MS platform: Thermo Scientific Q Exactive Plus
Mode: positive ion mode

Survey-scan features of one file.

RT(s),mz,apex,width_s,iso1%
748,272.2946,1.1e6,2,-
748,286.2740,7.6e5,3,-
748,258.1340,6.4e5,2,-
749,453.3569,1.5e6,3,-
749,343.2630,9.4e5,2,-
749,437.1930,2.5e6,3,27
749,373.2734,1.4e6,4,-
749,119.0856,1.3e6,2,-
749,412.3054,1.1e6,4,26
749,556.3626,1.1e6,3,-
749,135.0802,8.5e5,3,-
749,540.3673,8.0e5,2,-
749,235.0690,7.7e5,2,-
749,281.1382,6.3e5,2,-
749,528.3731,6.3e5,5,24
750,484.3473,3.9e6,5,24
750,392.2787,3.1e6,5,27
750,467.3209,1.1e6,5,-
750,508.3624,6.0e5,3,-
751,298.2738,1.6e6,3,19
752,112.0178,3.4e6,29,-
752,141.9585,3.0e6,40,-
752,396.2588,2.8e6,5,17
752,556.4049,2.0e6,7,32
752,200.9955,1.2e6,13,-
752,286.1435,1.1e6,3,-
752,99.0136,2.5e6,60,-
752,97.5143,2.2e6,63,-
752,159.9691,1.2e6,42,-
752,152.9948,8.8e5,60,-
753,346.3314,4.3e6,3,19
753,286.3103,3.5e6,3,18
753,327.0079,2.5e6,5,8
753,111.9682,1.0e6,56,-
753,331.0019,7.3e5,5,-
753,131.9741,7.3e5,77,-
754,431.3154,1.4e6,3,-
754,484.3631,1.4e6,2,-
754,111.5218,8.5e5,29,-
754,514.3581,6.2e5,6,-
